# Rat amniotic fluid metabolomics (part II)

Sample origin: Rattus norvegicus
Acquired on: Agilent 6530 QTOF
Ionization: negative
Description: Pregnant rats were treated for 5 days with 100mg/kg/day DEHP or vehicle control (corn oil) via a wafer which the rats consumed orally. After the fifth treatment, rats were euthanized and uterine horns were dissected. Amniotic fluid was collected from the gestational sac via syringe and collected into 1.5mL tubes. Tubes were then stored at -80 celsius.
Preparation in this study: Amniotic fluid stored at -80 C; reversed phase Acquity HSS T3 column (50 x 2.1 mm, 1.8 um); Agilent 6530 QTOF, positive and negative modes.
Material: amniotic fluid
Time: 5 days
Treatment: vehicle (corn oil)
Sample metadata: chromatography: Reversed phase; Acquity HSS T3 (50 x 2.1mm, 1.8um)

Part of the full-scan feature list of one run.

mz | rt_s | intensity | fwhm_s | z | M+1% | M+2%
256.955 | 296 | 1.1e3 | 21 | - | - | -
300.106 | 297 | 1.4e3 | 9 | - | - | -
233.119 | 298 | 1.4e3 | 9 | - | - | -
191.020 | 298 | 1.0e3 | 11 | - | - | -
238.932 | 299 | 8.9e2 | 15 | - | - | -
303.109 | 300 | 1.3e3 | 5 | - | - | -
235.925 | 301 | 9.1e2 | 26 | - | - | -
315.096 | 302 | 2.3e3 | 11 | - | - | -
197.030 | 303 | 1.3e3 | 8 | - | - | -
145.931 | 303 | 9.2e2 | 7 | - | - | -
230.103 | 303 | 2.1e3 | 8 | - | - | -
190.928 | 304 | 1.2e3 | 30 | - | - | -
161.045 | 305 | 1.2e3 | 75 | - | - | -
300.902 | 306 | 9.3e2 | 23 | - | - | -
191.023 | 308 | 1.2e3 | 6 | - | - | -
304.914 | 309 | 1.7e3 | 35 | - | - | -
161.044 | 310 | 9.5e2 | 7 | - | - | -
232.915 | 310 | 1.6e3 | 27 | - | - | -
178.976 | 312 | 1.6e3 | 54 | - | - | -
261.103 | 314 | 3.6e3 | 6 | - | - | -
259.109 | 314 | 1.3e3 | 5 | - | - | -
207.051 | 316 | 1.0e3 | 41 | - | - | -
206.028 | 316 | 2.1e3 | 8 | - | - | -
427.023 | 316 | 9.4e2 | 5 | - | - | -
273.013 | 317 | 2.5e3 | 9 | - | - | -
334.983 | 317 | 2.6e3 | 8 | - | - | -
249.050 | 317 | 1.9e3 | 11 | - | - | -
359.034 | 317 | 1.5e3 | 7 | - | - | -
402.969 | 317 | 1.1e3 | 5 | - | - | -
256.965 | 318 | 1.9e3 | 8 | - | - | -
230.103 | 318 | 1.5e3 | 5 | - | - | -
222.014 | 319 | 1.1e3 | 10 | - | - | -
191.019 | 320 | 1.2e3 | 4 | - | - | -
347.114 | 320 | 9.9e2 | 8 | - | - | -
175.960 | 322 | 1.2e3 | 4 | - | - | -
232.917 | 323 | 1.2e3 | 7 | - | - | -
248.961 | 323 | 2.1e3 | 140 | - | - | -
469.168 | 325 | 9.5e2 | 5 | - | - | -
206.973 | 328 | 8.9e2 | 5 | - | - | -
232.916 | 329 | 1.6e3 | 33 | - | - | -
207.050 | 329 | 9.4e2 | 10 | - | - | -
199.057 | 330 | 1.5e3 | 7 | - | - | -
270.939 | 330 | 1.0e3 | 8 | - | - | -
280.967 | 330 | 1.5e3 | 9 | - | - | -
448.947 | 331 | 1.2e3 | 5 | - | - | -
190.928 | 335 | 1.2e3 | 40 | - | - | -
256.955 | 336 | 8.8e2 | 31 | - | - | -
192.067 | 337 | 4.3e3 | 6 | - | - | -
136.863 | 337 | 1.1e3 | 38 | - | - | -
300.906 | 337 | 1.0e3 | 3 | - | - | -
151.040 | 338 | 1.3e3 | 6 | - | - | -
197.024 | 338 | 1.2e3 | 21 | - | - | -
479.115 | 339 | 1.0e3 | 5 | - | - | -
371.126 | 339 | 9.8e2 | 4 | - | - | -
235.925 | 342 | 1.0e3 | 25 | - | - | -
207.930 | 345 | 1.2e3 | 84 | - | - | -
188.092 | 346 | 2.5e3 | 10 | - | - | -
332.125 | 346 | 1.6e3 | 11 | - | - | -
213.983 | 347 | 1.1e3 | 15 | - | - | -
104.954 | 349 | 1.0e3 | 14 | - | - | -
238.931 | 349 | 9.4e2 | 19 | - | - | -
230.957 | 350 | 8.9e2 | 26 | - | - | -
300.903 | 356 | 1.0e3 | 36 | - | - | -
146.981 | 356 | 9.4e2 | 29 | - | - | -
207.052 | 357 | 9.3e2 | 35 | - | - | -
957.969 | 360 | 1.1e3 | 100 | - | - | -
199.058 | 365 | 3.0e3 | 10 | - | - | -
189.113 | 365 | 9.4e2 | 5 | - | - | -
190.928 | 366 | 1.2e3 | 15 | - | - | -
189.030 | 368 | 1.5e3 | 10 | - | - | -
191.022 | 368 | 1.4e3 | 24 | - | - | -
161.046 | 370 | 1.3e3 | 31 | - | - | -
232.915 | 371 | 1.5e3 | 8 | - | - | -
129.056 | 372 | 9.8e2 | 16 | - | - | -
170.943 | 373 | 9.5e2 | 20 | - | - | -
178.975 | 373 | 1.7e3 | 53 | - | - | -
232.917 | 375 | 1.8e3 | 20 | - | - | -
157.011 | 375 | 1.3e3 | 60 | - | - | -
158.082 | 376 | 1.6e3 | 8 | - | - | -
301.042 | 376 | 1.1e3 | 5 | - | - | -
311.067 | 377 | 2.1e3 | 9 | 1 | 22 | -
279.057 | 377 | 2.0e3 | 7 | - | - | -
197.025 | 378 | 1.1e3 | 16 | - | - | -
191.024 | 380 | 1.2e3 | 15 | - | - | -
189.030 | 380 | 1.9e3 | 9 | - | - | -
199.058 | 382 | 3.6e3 | 10 | 1 | 10 | -
429.117 | 382 | 1.9e3 | 6 | 1 | 31 | -
397.107 | 382 | 1.4e3 | 7 | - | - | -
256.954 | 383 | 9.6e2 | 13 | - | - | -
317.073 | 386 | 9.6e2 | 4 | - | - | -
146.982 | 388 | 8.8e2 | 34 | - | - | -
232.916 | 388 | 1.5e3 | 4 | - | - | -
129.056 | 388 | 9.0e2 | 36 | - | - | -
317.077 | 389 | 1.2e3 | 4 | - | - | -
215.032 | 389 | 1.1e3 | 46 | - | - | -
232.915 | 390 | 1.6e3 | 44 | - | - | -
170.943 | 393 | 9.3e2 | 24 | - | - | -
189.045 | 393 | 1.0e3 | 6 | - | - | -
310.930 | 395 | 2.2e3 | 188 | - | - | -
403.095 | 395 | 1.4e3 | 7 | - | - | -
164.928 | 396 | 4.6e3 | 224 | - | - | -
140.986 | 396 | 4.3e3 | 292 | - | - | -
316.946 | 396 | 9.0e2 | 17 | - | - | -
481.110 | 396 | 8.9e2 | 8 | - | - | -
413.122 | 397 | 3.7e3 | 7 | - | - | -
283.133 | 397 | 3.0e3 | 6 | 1 | 21 | -
381.112 | 397 | 2.2e3 | 7 | - | - | -
300.902 | 397 | 9.9e2 | 15 | - | - | -
131.073 | 399 | 1.0e3 | 6 | - | - | -
283.083 | 400 | 4.0e3 | 7 | 1 | 17 | -
372.900 | 401 | 9.5e2 | 34 | - | - | -
207.051 | 401 | 9.4e2 | 16 | - | - | -
273.091 | 402 | 9.9e2 | 8 | - | - | -
175.959 | 405 | 9.4e2 | 22 | - | - | -
172.098 | 409 | 1.5e3 | 7 | - | - | -
230.955 | 410 | 9.0e2 | 21 | - | - | -
238.931 | 411 | 9.3e2 | 15 | - | - | -
190.928 | 412 | 1.3e3 | 59 | - | - | -
166.924 | 414 | 1.9e3 | 193 | - | - | -
192.066 | 415 | 1.6e3 | 7 | - | - | -
207.049 | 415 | 1.1e3 | 18 | - | - | -
92.928 | 418 | 1.2e3 | 13 | - | - | -
138.020 | 420 | 1.9e3 | 4 | - | - | -
233.042 | 422 | 1.9e3 | 9 | - | - | -
211.061 | 423 | 1.4e3 | 7 | - | - | -
104.954 | 423 | 1.0e3 | 64 | - | - | -
172.098 | 429 | 4.3e3 | 7 | - | - | -
178.976 | 431 | 1.9e3 | 80 | - | - | -
205.060 | 431 | 1.0e3 | 9 | - | - | -
207.931 | 432 | 1.5e3 | 54 | - | - | -
238.930 | 433 | 9.0e2 | 10 | - | - | -
234.914 | 434 | 9.3e2 | 5 | - | - | -
207.933 | 441 | 1.2e3 | 5 | - | - | -
204.067 | 442 | 1.5e3 | 5 | - | - | -
205.066 | 442 | 9.6e2 | 10 | - | - | -
230.956 | 443 | 8.9e2 | 9 | - | - | -
403.093 | 444 | 1.9e3 | 6 | 1 | 25 | 44
429.088 | 445 | 1.9e3 | 5 | - | - | -
435.103 | 445 | 1.4e3 | 7 | 1 | 31 | -
204.065 | 445 | 1.3e3 | 4 | - | - | -
222.990 | 446 | 1.3e3 | 9 | - | - | -
282.094 | 446 | 1.1e3 | 4 | - | - | -
207.930 | 447 | 1.2e3 | 18 | - | - | -
233.020 | 447 | 1.4e3 | 11 | - | - | -
165.033 | 448 | 4.4e3 | 10 | - | - | -
178.972 | 448 | 1.4e3 | 5 | - | - | -
208.061 | 448 | 1.3e3 | 7 | - | - | -
190.927 | 451 | 1.3e3 | 77 | - | - | -
569.184 | 456 | 1.1e3 | 4 | - | - | -
559.156 | 457 | 2.3e3 | 4 | 1 | 29 | 40
967.010 | 457 | 1.1e3 | 6 | - | - | -
256.955 | 457 | 9.2e2 | 59 | - | - | -
144.046 | 459 | 1.2e3 | 6 | - | - | -
197.024 | 459 | 1.1e3 | 4 | - | - | -
248.961 | 460 | 1.9e3 | 46 | - | - | -
197.022 | 462 | 1.0e3 | 24 | - | - | -
207.932 | 463 | 1.2e3 | 5 | - | - | -
207.080 | 463 | 1.2e3 | 6 | - | - | -
274.069 | 463 | 1.0e3 | 5 | - | - | -
372.900 | 466 | 1.1e3 | 49 | - | - | -
207.051 | 467 | 1.1e3 | 16 | - | - | -
207.929 | 467 | 1.3e3 | 9 | - | - | -
175.959 | 467 | 9.4e2 | 23 | - | - | -
130.963 | 468 | 1.3e3 | 151 | - | - | -
161.047 | 468 | 1.2e3 | 8 | - | - | -
238.931 | 468 | 9.2e2 | 26 | - | - | -
157.012 | 469 | 1.1e3 | 50 | - | - | -
136.863 | 469 | 1.1e3 | 38 | - | - | -
102.957 | 473 | 3.0e3 | 187 | - | - | -
196.025 | 473 | 1.9e3 | 7 | - | - | -
230.956 | 473 | 9.4e2 | 6 | - | - | -
300.902 | 477 | 1.1e3 | 103 | - | - | -
197.022 | 477 | 1.1e3 | 8 | - | - | -
377.135 | 477 | 1.3e3 | 9 | - | - | -
132.867 | 479 | 2.3e3 | 293 | - | - | -
238.931 | 480 | 9.4e2 | 9 | - | - | -
378.918 | 481 | 1.1e3 | 60 | - | - | -
180.973 | 484 | 3.3e3 | 224 | - | - | -
152.979 | 484 | 1.0e3 | 22 | - | - | -
232.915 | 485 | 1.8e3 | 85 | - | - | -
304.914 | 485 | 1.8e3 | 186 | - | - | -
235.924 | 485 | 1.3e3 | 14 | - | - | -
361.034 | 489 | 1.3e3 | 5 | - | - | -
269.010 | 489 | 2.2e3 | 8 | - | - | -
361.038 | 489 | 1.0e3 | 6 | - | - | -
258.981 | 490 | 1.2e3 | 11 | - | - | -
207.052 | 490 | 9.8e2 | 28 | - | - | -
297.037 | 490 | 1.3e3 | 9 | - | - | -
391.136 | 491 | 1.3e3 | 5 | - | - | -
205.012 | 492 | 2.8e3 | 13 | 1 | 13 | -
194.983 | 492 | 2.1e3 | 12 | - | - | -
269.135 | 492 | 1.7e3 | 4 | - | - | -
201.110 | 493 | 4.2e3 | 6 | - | - | -
202.108 | 493 | 4.1e3 | 10 | 1 | 17 | -
161.047 | 494 | 9.3e2 | 23 | - | - | -
175.959 | 495 | 1.2e3 | 21 | - | - | -
173.081 | 496 | 2.3e3 | 7 | - | - | -
146.938 | 498 | 8.8e2 | 12 | - | - | -
221.946 | 499 | 1.1e3 | 32 | - | - | -
256.955 | 500 | 8.9e2 | 12 | - | - | -
